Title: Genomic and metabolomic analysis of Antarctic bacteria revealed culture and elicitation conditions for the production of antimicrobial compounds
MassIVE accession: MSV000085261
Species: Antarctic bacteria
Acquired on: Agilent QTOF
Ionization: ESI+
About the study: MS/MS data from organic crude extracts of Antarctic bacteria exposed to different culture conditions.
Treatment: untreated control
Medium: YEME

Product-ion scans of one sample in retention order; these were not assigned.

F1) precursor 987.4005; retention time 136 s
m/z	I(rel)
987.406	100.0
987.893	0.5

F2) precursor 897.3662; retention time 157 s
m/z	I(rel)
155.067	5.4
242.273	10.8
711.262	1.3
895.032	3.1
897.370	100.0

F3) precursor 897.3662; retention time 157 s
m/z	I(rel)
69.027	2.9
101.054	20.0
155.063	2.6
241.113	11.7
259.111	7.4
279.155	15.6
432.368	7.2
487.146	5.1
517.268	12.3
551.893	7.8
560.104	4.9
802.934	3.5
833.519	2.2
837.229	12.0
882.392	6.9
893.884	17.0
897.360	100.0

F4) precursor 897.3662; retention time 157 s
m/z	I(rel)
69.030	58.5
87.040	20.8
121.057	18.6
156.063	15.8
187.145	11.2
195.064	17.2
281.109	14.7
283.018	16.8
453.181	2.2
467.222	5.8
476.260	11.7
523.264	5.8
552.236	8.1
673.517	18.5
797.318	16.6
882.421	13.7
897.370	100.0

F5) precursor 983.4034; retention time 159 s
m/z	I(rel)
195.055	0.9
209.082	1.2
639.245	0.5
983.410	100.0

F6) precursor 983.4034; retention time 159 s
m/z	I(rel)
281.097	1.7
361.159	0.5
362.746	0.9
367.130	1.1
381.139	1.0
451.195	0.5
453.176	1.0
553.217	0.9
625.256	0.8
725.292	0.6
725.322	0.7
955.471	0.7
983.410	100.0

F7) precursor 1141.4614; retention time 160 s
m/z	I(rel)
281.094	0.6
1141.471	100.0

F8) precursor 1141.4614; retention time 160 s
m/z	I(rel)
281.097	1.1
711.283	0.8
1141.472	100.0

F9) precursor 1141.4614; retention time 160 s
m/z	I(rel)
69.032	0.7
195.064	1.1
281.097	1.7
367.133	2.1
453.177	1.5
539.207	1.2
625.241	2.3
711.287	1.1
883.354	0.9
1056.428	0.5
1141.473	100.0

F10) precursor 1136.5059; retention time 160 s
m/z	I(rel)
69.031	3.0
155.071	8.0
241.106	2.8
259.117	1.4
325.124	0.7
327.155	1.0
345.153	2.1
413.180	1.5
414.183	0.7
431.191	1.6
433.193	0.5
500.242	0.5
517.227	1.2
671.273	0.6
689.297	0.8
1136.517	100.0

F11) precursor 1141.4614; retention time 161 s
m/z	I(rel)
539.209	5.7
791.272	3.2
797.314	3.1
968.412	3.3
1006.400	2.8
1137.301	2.0
1141.470	100.0

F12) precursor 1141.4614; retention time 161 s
m/z	I(rel)
155.062	4.0
405.768	7.0
764.326	6.3
1135.183	7.1
1135.808	3.2
1141.471	100.0

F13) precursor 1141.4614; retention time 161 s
m/z	I(rel)
69.030	3.8
211.094	5.3
281.100	4.1
367.123	8.7
367.143	7.3
711.297	5.6
920.873	8.0
946.321	10.8
970.371	3.1
1113.464	6.1
1139.471	1.9
1141.462	100.0

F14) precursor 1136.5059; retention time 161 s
m/z	I(rel)
155.067	51.6
345.148	5.9
413.176	26.9
414.165	46.1
517.232	32.0
603.267	42.7
635.872	21.0
775.353	14.8
955.479	8.6
1070.449	12.4
1119.485	35.8
1120.484	9.3
1132.234	11.1
1136.506	100.0

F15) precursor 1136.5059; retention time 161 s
m/z	I(rel)
69.033	59.0
70.034	13.6
87.040	11.4
155.070	100.0
156.071	24.4
173.072	9.1
241.106	20.4
242.104	9.9
259.120	6.8
327.102	5.7
327.140	8.8
345.154	8.0
413.170	4.8
431.181	13.5
517.244	4.2
716.010	4.1
903.851	6.2

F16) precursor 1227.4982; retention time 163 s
m/z	I(rel)
1220.490	0.6
1227.508	100.0

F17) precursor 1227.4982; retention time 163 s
m/z	I(rel)
109.028	1.2
195.058	3.1
196.066	1.5
281.099	5.8
453.174	3.6
539.228	1.7
711.283	2.0
797.315	1.9
969.370	2.5
1055.420	1.6
1142.456	1.1
1227.511	100.0

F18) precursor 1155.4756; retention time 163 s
m/z	I(rel)
281.090	1.2
367.131	1.0
725.293	0.6
1054.623	0.8
1155.487	100.0

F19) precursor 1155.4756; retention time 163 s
m/z	I(rel)
281.101	1.8
381.141	0.5
539.181	0.6
625.257	0.9
639.249	0.6
711.280	1.2
878.660	0.6
883.343	0.8
1141.759	0.7
1155.484	100.0

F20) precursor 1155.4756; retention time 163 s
m/z	I(rel)
64.981	0.8
133.069	1.1
155.064	1.1
281.102	2.8
295.125	0.8
367.130	1.9
381.147	2.8
453.188	1.0
467.181	1.4
485.194	0.8
539.215	2.2
625.266	1.1
626.273	1.6
639.248	1.1
661.524	0.9
696.084	0.8
711.280	2.1
717.943	1.7
725.299	2.1
726.288	1.1
811.310	1.2
812.332	1.3
857.104	0.8
897.348	0.8
1069.427	1.4
1086.492	0.8
1119.261	1.7
1155.481	100.0

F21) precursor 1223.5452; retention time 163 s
m/z	I(rel)
155.067	25.3
156.073	12.9
259.110	7.9
328.142	8.6
415.252	1.4
500.222	7.8
962.279	3.5
1155.499	2.0
1156.518	8.1
1217.773	4.3
1219.661	2.3
1223.560	100.0

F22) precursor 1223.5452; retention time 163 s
m/z	I(rel)
69.031	16.7
155.079	22.6
160.036	14.9
241.101	44.4
345.156	7.6
346.157	12.2
413.194	17.8
517.239	13.3
605.265	11.5
690.294	11.0
775.325	10.3
818.498	15.9
1016.437	2.5
1035.752	4.0
1157.164	3.9
1215.638	5.3
1223.539	100.0

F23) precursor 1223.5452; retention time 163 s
m/z	I(rel)
69.032	100.0
155.068	86.6
156.075	29.9
241.101	23.8
241.118	8.7
242.109	41.2
260.115	20.8
327.140	25.3
328.147	15.4
329.163	7.8
345.144	6.0
413.185	20.6
431.180	8.3
432.186	11.0
671.276	4.2
743.274	7.5
837.475	7.9
1219.766	3.6
1223.560	5.4

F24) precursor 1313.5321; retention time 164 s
m/z	I(rel)
242.109	2.4
281.092	0.9
453.174	0.7
711.280	1.4
883.361	1.3
884.356	1.2
1227.493	0.8
1309.779	0.6
1313.547	100.0

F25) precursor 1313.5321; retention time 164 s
m/z	I(rel)
281.100	2.0
367.147	0.6
413.166	0.6
453.163	1.9
539.219	1.5
625.266	0.5
797.320	2.3
798.341	0.5
820.936	0.6
1228.488	0.5
1306.309	0.6
1306.415	0.9
1306.825	0.5
1307.002	1.0
1313.546	100.0

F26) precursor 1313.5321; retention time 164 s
m/z	I(rel)
112.863	2.1
242.105	1.2
281.109	0.7
367.140	4.9
368.131	0.9
453.145	1.6
453.171	1.6
539.203	1.0
539.237	1.2
540.200	2.6
625.253	1.6
643.528	2.0
711.280	1.8
883.373	2.0
969.388	1.3
1228.500	2.0
1305.215	0.8
1305.402	0.6
1313.547	100.0

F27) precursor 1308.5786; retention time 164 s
m/z	I(rel)
69.030	3.2
155.067	7.8
241.103	5.1
327.141	6.9
345.164	1.5
413.179	3.3
431.184	0.8
431.202	0.8
432.195	1.2
499.208	2.0
499.248	0.6
500.216	1.6
517.228	1.8
585.272	1.3
689.286	2.0
689.320	3.2
757.310	1.0
758.317	0.6
1152.748	1.3
1166.660	2.2
1230.877	0.9
1300.073	1.2
1301.345	0.6
1301.554	0.6
1301.597	0.6
1302.257	0.7
1303.304	1.1
1308.589	100.0

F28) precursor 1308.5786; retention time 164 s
m/z	I(rel)
69.033	10.5
155.068	14.3
173.076	1.5
241.102	8.0
259.115	2.6
320.284	1.5
327.143	2.4
345.152	3.6
363.166	2.3
413.173	4.9
431.191	2.9
432.176	1.7
499.210	3.8
500.214	2.8
501.221	1.8
585.247	1.1
604.258	2.1
605.844	2.5
671.275	1.2
679.158	2.1
689.296	2.7
691.295	1.5
759.320	1.6
861.393	2.2
862.380	2.2
1206.542	1.0
1241.553	1.5
1308.583	100.0

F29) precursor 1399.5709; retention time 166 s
m/z	I(rel)
453.165	1.1
883.346	0.6
1055.399	0.7
1274.789	0.6
1309.272	0.7
1371.022	0.7
1399.583	100.0

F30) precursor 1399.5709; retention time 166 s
m/z	I(rel)
155.065	0.9
195.061	1.7
281.098	0.8
367.128	1.2
453.167	0.7
581.542	0.6
797.336	0.7
883.381	0.6
929.642	1.0
1055.480	1.1
1390.384	0.6
1393.017	0.9
1399.586	100.0

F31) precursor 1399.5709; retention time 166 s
m/z	I(rel)
281.099	2.6
367.125	2.7
453.163	1.7
539.212	0.6
625.233	0.8
711.301	1.1
797.316	0.9
883.330	1.0
969.402	0.6
1055.411	1.6
1078.382	1.1
1207.576	0.5
1301.708	1.1
1318.286	0.5
1385.836	0.7
1391.583	1.1
1393.054	0.6
1397.125	0.8
1399.583	100.0

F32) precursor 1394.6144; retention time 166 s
m/z	I(rel)
69.032	8.4
155.067	14.9
241.103	4.7
345.169	1.3
603.282	2.3
765.957	0.5
775.334	3.3
1031.749	4.8
1033.452	1.6
1189.490	1.1
1304.534	3.0
1322.826	2.3
1377.593	1.1
1379.446	3.1
1386.634	1.0
1388.940	0.9
1390.057	0.8
1394.620	100.0

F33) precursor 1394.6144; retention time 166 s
m/z	I(rel)
69.032	11.8
105.074	2.8
155.070	23.8
155.106	2.0
156.068	4.1
173.079	5.8
241.107	15.2
259.120	4.9
300.191	3.7
327.137	13.8
328.151	4.9
345.149	6.7
413.181	4.8
414.192	2.3
431.204	4.7
499.223	3.5
517.213	4.6
603.252	5.6
605.266	3.7
671.294	6.0
690.295	3.3
775.384	1.4
777.339	1.4
1092.488	3.4
1327.543	4.8
1328.517	1.4
1377.615	1.8
1394.617	100.0

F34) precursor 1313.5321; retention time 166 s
m/z	I(rel)
204.091	3.4
453.166	8.2
625.257	3.3
1042.777	3.0
1295.627	2.8
1313.541	100.0

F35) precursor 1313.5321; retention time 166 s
m/z	I(rel)
274.110	2.1
367.143	11.0
539.228	3.6
742.531	4.0
939.865	2.8
1051.426	2.8
1249.007	2.0
1272.199	3.1
1297.670	2.5
1304.941	6.2
1305.228	3.6
1306.313	1.6
1306.628	4.5
1308.372	1.9
1313.540	100.0

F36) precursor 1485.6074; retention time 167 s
m/z	I(rel)
282.098	3.3
453.152	3.1
625.818	0.6
1141.434	0.6
1442.868	1.0
1477.365	0.7
1478.797	0.5
1485.614	100.0

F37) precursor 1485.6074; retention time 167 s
m/z	I(rel)
195.059	1.8
281.104	1.0
295.998	1.0
367.139	1.5
625.255	3.9
797.296	0.7
1018.336	2.6
1399.565	2.0
1477.006	1.3
1478.509	1.0
1483.898	1.1
1483.951	0.5
1485.618	100.0

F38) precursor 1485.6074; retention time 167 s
m/z	I(rel)
281.097	3.3
367.130	1.7
453.165	3.1
539.221	2.5
540.200	1.8
625.226	2.2
674.561	5.2
711.281	0.9
797.345	1.3
798.304	0.9
883.370	1.3
971.418	0.7
1055.400	1.8
1056.461	1.9
1085.809	1.0
1141.460	2.5
1220.307	0.7
1227.505	3.2
1401.534	1.9
1476.435	0.6
1476.834	0.6
1477.450	1.5
1478.084	1.3
1485.620	100.0

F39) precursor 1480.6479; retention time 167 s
m/z	I(rel)
155.066	20.4
241.112	10.5
482.419	3.0
575.588	39.5
603.259	9.2
1372.686	9.2
1389.584	2.1
1471.311	1.9
1475.864	2.2
1476.741	7.2
1480.638	100.0

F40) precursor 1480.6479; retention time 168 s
m/z	I(rel)
155.076	29.3
241.111	36.2
327.133	23.2
327.158	8.3
328.135	15.1
431.191	16.0
432.517	3.8
449.192	9.1
518.228	7.5
603.259	15.1
757.338	5.5
757.379	1.4
949.398	14.1
1076.600	16.5
1095.347	43.0
1138.481	7.4
1413.571	5.2
1413.621	9.4
1414.578	3.5
1420.806	3.8
1456.797	5.5
1480.648	100.0

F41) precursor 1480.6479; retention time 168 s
m/z	I(rel)
69.035	9.7
70.037	16.6
155.072	100.0
156.073	17.4
241.103	40.8
242.111	5.7
259.112	13.7
327.135	18.8
327.154	18.6
328.142	5.9
345.143	12.8
345.161	6.1
395.883	4.6
413.183	16.8
414.200	11.4
431.198	10.5
499.216	15.1
501.251	5.2
517.250	4.4
585.260	13.4
605.242	8.6
757.320	9.4
861.372	9.7
1015.416	6.4
1278.225	4.2
1413.594	7.5
1413.651	5.0
1480.654	15.7

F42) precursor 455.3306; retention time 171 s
m/z	I(rel)
454.349	0.8
455.336	100.0

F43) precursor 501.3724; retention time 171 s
m/z	I(rel)
103.073	3.8
234.012	3.1
307.255	6.8
373.077	7.3
388.276	4.0
498.507	3.2
501.374	100.0

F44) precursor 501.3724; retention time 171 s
m/z	I(rel)
120.078	13.9
133.083	18.4
165.091	8.5
177.158	11.9
216.099	6.8
237.277	4.8
265.092	2.6
336.088	12.9
337.153	7.6
358.234	9.7
359.203	9.3
419.322	6.7
456.011	5.0
459.266	17.6
501.369	100.0

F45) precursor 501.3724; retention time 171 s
m/z	I(rel)
57.070	11.3
76.015	8.0
81.066	13.1
107.050	5.1
163.082	8.7
195.100	3.6
209.136	11.2
300.820	8.9
353.228	4.1
399.226	6.5
458.268	4.2
501.372	100.0

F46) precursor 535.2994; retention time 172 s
m/z	I(rel)
62.980	31.2
65.040	43.0
85.064	49.8
86.097	4.7
203.138	18.4
217.128	58.7
257.076	7.4
272.104	23.9
281.300	46.3
282.274	100.0
283.293	11.2
367.129	25.9
392.203	18.1
477.269	23.8
492.314	30.0
520.276	26.2
535.303	64.0

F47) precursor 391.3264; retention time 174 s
m/z	I(rel)
90.973	7.5
176.110	2.0
177.108	1.0
193.101	2.5
221.171	7.6
250.177	3.1
259.721	5.8
262.170	15.7
281.225	4.5
374.267	1.2
374.293	3.3
391.328	100.0

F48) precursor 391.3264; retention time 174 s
m/z	I(rel)
64.977	9.6
87.043	8.1
178.120	8.6
195.098	7.3
229.160	3.0
248.156	18.4
250.172	11.6
263.178	4.5
276.203	7.1
277.198	7.6
290.212	3.6
337.195	2.9
345.271	5.3
373.190	5.1
391.327	100.0

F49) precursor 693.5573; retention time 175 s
m/z	I(rel)
204.129	0.7
377.243	0.9
430.248	1.7
455.426	0.8
552.508	0.6
676.579	1.0
677.328	0.9
690.412	0.5
691.057	0.6
693.562	100.0

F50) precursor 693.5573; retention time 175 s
m/z	I(rel)
242.285	2.1
298.209	0.6
309.268	0.8
325.186	0.6
329.132	1.4
373.300	0.6
430.082	0.8
485.339	0.6
490.182	0.7
495.250	1.3
585.388	0.6
626.675	0.6
641.407	0.5
657.434	0.8
693.565	100.0

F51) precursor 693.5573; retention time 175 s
m/z	I(rel)
59.060	2.4
83.089	1.5
107.089	2.0
159.123	1.6
167.065	2.2
209.156	0.9
222.087	0.9
222.185	1.2
245.084	1.1
306.324	0.8
317.210	2.0
324.059	0.8
361.191	0.8
361.711	0.7
373.264	1.1
438.346	1.1
444.266	0.7
471.177	3.0
481.323	0.8
492.097	1.2
553.460	1.3
625.361	0.8
642.616	0.7
646.338	0.8
652.461	0.9
677.480	1.1
679.418	1.1
693.560	100.0
